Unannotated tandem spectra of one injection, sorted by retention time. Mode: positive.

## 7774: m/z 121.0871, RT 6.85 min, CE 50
[121.0871,176] [74.0784,1000]

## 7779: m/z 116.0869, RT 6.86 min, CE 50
[70.0650,1000]

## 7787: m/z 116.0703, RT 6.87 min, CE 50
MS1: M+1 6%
[116.0705,214] [70.0650,1000]

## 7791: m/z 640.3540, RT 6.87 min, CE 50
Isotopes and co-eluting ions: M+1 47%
[339.3611,455] [262.2375,379] [178.1326,369] [86.0963,1000] [72.0805,413]

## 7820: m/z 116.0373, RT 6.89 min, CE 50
[70.0650,1000]

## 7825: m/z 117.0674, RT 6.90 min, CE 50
[71.0683,1000] [70.0650,307]

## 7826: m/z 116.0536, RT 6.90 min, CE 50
[70.0650,1000]

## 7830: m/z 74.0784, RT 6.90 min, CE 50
[74.0784,1000] [57.0335,31] [56.0494,64] [46.0643,21]

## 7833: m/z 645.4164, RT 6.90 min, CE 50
[228.4255,1000] [228.3947,156] [99.6030,66] [91.7621,69]

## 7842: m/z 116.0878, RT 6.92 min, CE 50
[70.0650,1000]

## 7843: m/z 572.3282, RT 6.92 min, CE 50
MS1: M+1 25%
[291.8278,143] [213.1233,335] [95.8947,126] [70.0650,1000]

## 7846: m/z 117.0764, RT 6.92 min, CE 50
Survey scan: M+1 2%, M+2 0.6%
[117.0741,251] [71.0683,1000] [70.0650,307]

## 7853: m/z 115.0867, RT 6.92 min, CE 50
[70.0650,1000]

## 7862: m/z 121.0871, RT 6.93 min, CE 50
[121.0871,188] [104.0576,33] [74.0784,1000]

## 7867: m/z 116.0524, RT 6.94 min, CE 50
[70.0650,1000]

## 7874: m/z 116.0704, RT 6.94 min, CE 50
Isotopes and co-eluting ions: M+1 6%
[116.0706,225] [70.0650,1000]

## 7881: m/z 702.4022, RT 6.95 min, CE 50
[375.9486,505] [228.4099,1000] [96.3316,410] [78.4154,453] [73.9908,440]

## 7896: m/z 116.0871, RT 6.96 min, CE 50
[70.0650,1000]

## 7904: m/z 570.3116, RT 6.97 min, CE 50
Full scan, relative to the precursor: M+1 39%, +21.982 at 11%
[552.8331,303] [483.0227,299] [179.9650,287] [110.0717,1000] [103.9765,275] [86.0967,359] [70.0975,284] [70.0651,891]

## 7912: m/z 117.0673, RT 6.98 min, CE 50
[71.0683,1000] [70.0650,280]

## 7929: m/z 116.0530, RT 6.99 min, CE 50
[70.0650,1000]

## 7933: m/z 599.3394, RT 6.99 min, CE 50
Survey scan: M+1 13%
[423.4048,159] [213.1242,408] [83.1200,204] [70.0649,1000]

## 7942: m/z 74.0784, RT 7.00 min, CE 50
[74.0785,1000] [70.0652,22] [57.3471,17] [57.0334,124] [56.0494,217] [53.1968,16] [51.5178,18] [48.6554,20] [42.9071,18]

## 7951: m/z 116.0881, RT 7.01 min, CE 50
[70.0650,1000]

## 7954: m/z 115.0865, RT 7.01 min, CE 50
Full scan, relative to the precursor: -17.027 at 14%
[70.0650,1000]

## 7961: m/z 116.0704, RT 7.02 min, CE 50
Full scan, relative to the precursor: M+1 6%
[116.0705,209] [70.0650,1000]

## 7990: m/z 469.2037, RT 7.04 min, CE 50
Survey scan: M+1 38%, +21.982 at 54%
[266.1960,88] [228.4174,1000] [201.0359,85] [140.3373,76] [109.7886,82] [106.5688,89] [82.8416,72] [76.1215,69] [70.0651,898] [60.1234,71]

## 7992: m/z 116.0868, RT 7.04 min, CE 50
[70.0650,1000]

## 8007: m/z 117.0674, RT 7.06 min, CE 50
[71.0683,1000] [70.0650,320]

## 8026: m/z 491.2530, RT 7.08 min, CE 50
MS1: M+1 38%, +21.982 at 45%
[228.4175,1000] [166.0174,174] [87.2377,172] [81.5111,160] [81.4707,170] [81.4406,161] [70.0650,396]

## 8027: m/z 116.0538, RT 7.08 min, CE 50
[70.0650,1000]

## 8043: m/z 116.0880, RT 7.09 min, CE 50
[70.0650,1000]

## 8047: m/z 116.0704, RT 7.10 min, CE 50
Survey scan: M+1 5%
[116.0705,203] [70.0650,1000]

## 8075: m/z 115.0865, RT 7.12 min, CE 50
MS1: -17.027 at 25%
[115.0868,35] [70.0650,1000]

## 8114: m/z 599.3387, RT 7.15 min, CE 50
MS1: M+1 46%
[298.1765,167] [286.3083,160] [228.4763,147] [228.4249,1000] [228.3809,301] [146.5233,149] [127.7856,140] [111.8142,162] [70.0650,720]

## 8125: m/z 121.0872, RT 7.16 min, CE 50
[121.0843,571] [104.0576,278] [103.0541,74] [74.0784,1000]

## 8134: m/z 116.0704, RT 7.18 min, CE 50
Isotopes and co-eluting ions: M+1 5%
[116.0705,237] [70.0650,1000]

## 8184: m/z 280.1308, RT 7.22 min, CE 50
[71.0683,363] [70.0650,1000]

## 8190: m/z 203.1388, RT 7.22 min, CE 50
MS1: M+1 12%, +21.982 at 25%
[86.0962,1000]

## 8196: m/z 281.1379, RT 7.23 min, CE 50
[95.0602,31] [72.0717,46] [71.0683,358] [70.0650,1000]

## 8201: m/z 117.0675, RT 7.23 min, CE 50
[71.0683,1000] [70.0650,298]

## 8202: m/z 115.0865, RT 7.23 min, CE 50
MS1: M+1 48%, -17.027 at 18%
[115.0866,36] [70.0650,1000]

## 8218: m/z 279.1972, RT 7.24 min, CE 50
[70.0650,1000]

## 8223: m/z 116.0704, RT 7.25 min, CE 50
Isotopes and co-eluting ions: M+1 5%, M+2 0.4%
[116.0705,227] [70.0650,1000]

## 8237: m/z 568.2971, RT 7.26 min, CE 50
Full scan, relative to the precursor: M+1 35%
[316.7784,209] [186.0076,244] [112.0786,229] [70.0650,1000]

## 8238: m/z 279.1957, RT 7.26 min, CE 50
[70.0650,1000]

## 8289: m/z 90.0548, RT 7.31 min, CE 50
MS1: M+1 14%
[78.3144,63] [70.8751,67] [51.8840,64] [45.2500,80] [44.0494,1000]

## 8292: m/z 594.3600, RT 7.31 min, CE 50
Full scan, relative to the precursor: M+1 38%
[281.2183,389] [110.0706,414] [70.0651,1000]

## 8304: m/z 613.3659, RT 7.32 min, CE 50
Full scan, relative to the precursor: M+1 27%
[534.2043,266] [388.2267,268] [241.8920,259] [198.0548,256] [190.2250,257] [127.0865,368] [70.0652,1000]

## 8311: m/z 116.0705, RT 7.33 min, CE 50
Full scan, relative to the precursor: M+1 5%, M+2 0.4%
[116.0705,204] [70.0650,1000]

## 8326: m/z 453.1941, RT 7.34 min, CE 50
[453.1936,257] [247.6296,195] [228.4305,1000] [228.3993,558] [136.6110,170] [106.9386,149] [100.4021,155] [85.5044,138] [70.0653,304]

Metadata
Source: Escherichia coli
MS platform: Thermo Orbitrap Exploris 240
Strain: clinical isolate
Time: 2 h
Material: culture supernatant
Treatment: untreated growth control
Run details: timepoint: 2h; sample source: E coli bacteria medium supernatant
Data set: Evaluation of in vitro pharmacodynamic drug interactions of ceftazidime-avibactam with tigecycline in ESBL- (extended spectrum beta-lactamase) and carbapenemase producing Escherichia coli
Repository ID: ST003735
